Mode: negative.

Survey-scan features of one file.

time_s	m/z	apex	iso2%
55	700.966	5.8e1	-
55	535.035	5.0e1	-
56	232.891	2.8e2	-
56	710.944	1.8e2	-
56	606.067	1.4e2	-
56	262.056	4.9e1	-
56	575.009	5.0e2	-
56	955.071	1.5e2	-
56	1299.183	9.6e1	-
56	261.072	4.4e1	-
57	439.073	3.7e3	-
57	422.019	1.6e3	18
57	781.198	1.3e3	-
57	440.087	5.9e2	-
57	1161.263	5.6e2	-
57	377.081	5.2e2	-
57	175.023	5.2e2	-
57	376.036	5.1e2	-
57	917.125	4.2e2	-
57	819.143	4.0e2	-
57	601.133	3.8e2	-
57	764.136	2.9e2	-
57	209.065	2.5e2	-
57	1123.315	2.5e2	-
57	441.082	2.5e2	-
57	242.078	2.1e2	-
57	1297.198	2.1e2	-
57	1259.244	1.7e2	-
57	189.004	1.3e2	-
57	882.152	1.2e2	-
57	879.179	1.1e2	-
57	643.165	9.2e1	-
57	194.938	8.7e1	-
57	531.114	8.2e1	-
57	551.175	6.8e1	-
57	539.126	5.5e1	-
57	741.130	4.6e1	-
57	166.974	4.5e1	-
57	589.978	4.4e1	-
57	404.103	7.2e2	-
57	337.076	4.0e2	-
57	115.003	1.9e2	-
57	179.055	1.8e2	-
57	760.078	1.3e2	-
57	323.030	7.2e1	-
57	491.992	7.2e1	-
57	503.154	7.1e1	-
57	737.090	6.9e1	-
57	477.019	6.8e1	-
57	638.022	5.4e1	-
58	341.105	7.9e2	-
58	577.985	6.9e1	-
58	259.024	4.3e1	-
58	306.078	4.2e1	-
58	360.713	4.0e1	-
59	133.013	2.1e2	-
60	504.751	4.1e1	-
64	247.846	4.5e1	-
64	142.999	4.2e1	-
64	137.009	4.1e1	-
72	175.025	9.1e1	-
74	175.023	9.4e1	-
74	344.029	6.9e1	-
74	272.089	5.2e1	-
78	422.021	1.1e3	13
78	819.010	6.2e1	-
79	344.030	5.4e1	-
79	306.077	2.0e2	-
80	272.089	6.9e1	-
80	337.074	1.4e2	-
81	337.077	1.5e2	-
81	565.050	5.0e1	-
83	770.972	7.2e1	-
83	493.950	5.5e1	-
83	248.849	4.9e1	-
84	757.012	4.3e2	-
84	755.013	1.2e3	-
84	362.033	6.9e1	-
84	1129.002	4.5e1	-
84	358.594	4.0e1	-
85	259.013	1.1e2	-
85	637.103	7.5e1	-
85	771.972	6.6e1	-
85	357.994	3.4e3	-
85	1130.021	9.9e1	-
85	1421.132	8.1e1	-
85	1077.055	4.2e1	-
86	1024.142	8.3e2	-
86	1026.143	3.0e2	-
86	758.015	1.2e2	-
86	274.992	7.0e1	-
86	358.476	6.0e1	-
86	361.037	1.6e2	-
86	554.930	5.3e1	-
86	689.067	4.2e1	-
87	718.033	1.6e2	-
87	741.029	9.7e1	-
87	815.984	6.8e1	-
87	1025.144	3.3e2	-
87	1423.147	4.4e1	-
88	665.104	1.4e2	-
88	456.949	1.1e2	-
88	1027.140	1.0e2	-
88	272.090	1.1e2	-
88	362.024	7.8e1	-
88	143.046	4.9e1	-
88	128.035	4.1e1	-
89	703.063	1.7e2	34
89	666.083	9.5e1	-
89	254.078	7.9e1	-
89	667.088	6.6e1	-
89	306.075	3.7e2	-
89	457.957	8.6e1	-
89	307.084	6.3e1	-
90	344.033	5.2e1	-
90	210.091	4.8e1	-
90	137.007	4.4e1	-
93	540.053	1.9e2	-
93	456.944	1.1e2	-
94	1021.138	1.3e2	27
96	345.914	4.8e1	-
97	428.951	5.1e1	-
97	195.034	5.1e1	-
97	743.024	4.5e1	-
97	508.912	5.0e1	-
98	456.944	1.1e2	-
99	739.041	2.0e2	-
99	361.039	1.9e2	-
99	274.991	1.3e2	-
100	756.016	3.5e2	-
100	718.056	6.9e1	-
100	868.944	6.7e1	-
100	116.017	1.0e2	-
100	1133.017	9.1e1	-
100	767.976	5.8e1	-
100	508.901	4.0e1	-
101	1130.014	4.1e2	-
101	690.014	1.8e2	29
101	195.034	6.4e1	-
101	1100.061	5.6e1	-
101	437.983	3.5e2	21
101	717.060	3.2e2	-
101	161.986	1.7e2	-
101	719.053	9.2e1	-
101	637.105	8.6e1	-
101	195.974	4.6e1	-
102	359.021	1.8e3	-
102	358.595	5.6e2	-
102	358.473	4.6e2	-
102	1129.008	2.1e2	-
102	1114.057	6.1e1	-
102	527.960	5.2e1	-
102	869.938	4.1e1	-
102	360.016	1.6e3	-
102	769.969	6.3e2	28
102	741.022	2.3e2	25
102	1131.015	2.2e2	-
102	259.012	2.1e2	-
102	362.028	8.6e1	-
102	759.016	7.1e1	-
102	290.985	6.0e1	-
102	241.000	5.9e1	-
102	227.023	5.1e1	-
102	428.953	4.7e1	-
103	362.032	9.1e1	-
103	740.043	5.6e1	-
103	767.982	4.8e1	-
103	867.945	4.6e1	-
112	763.207	1.2e2	-
113	180.065	6.9e1	-
114	611.140	7.4e2	18
114	664.058	6.6e1	-
114	649.102	4.7e1	-
114	513.148	9.4e1	-
114	665.068	7.4e1	-
114	344.042	4.6e1	-
115	513.140	8.7e1	-
115	326.108	4.8e1	-
118	645.184	9.8e1	-
119	763.214	1.5e2	-
119	515.162	7.4e1	-
122	647.197	8.0e1	-
126	645.185	8.6e1	-
131	340.126	9.5e1	-
134	500.139	1.8e2	-
135	137.008	4.9e1	-
138	373.045	4.0e2	-
138	374.039	3.3e2	-
139	536.109	7.0e2	15
139	590.027	6.3e1	-
139	147.066	4.2e1	-
143	418.087	5.2e1	-
144	464.070	2.1e2	-
144	466.073	4.7e1	-
144	481.059	2.5e2	-
145	224.054	3.1e2	-
145	163.039	6.1e1	-
146	208.062	1.7e2	-
147	341.091	3.3e2	-
148	303.071	1.6e2	-
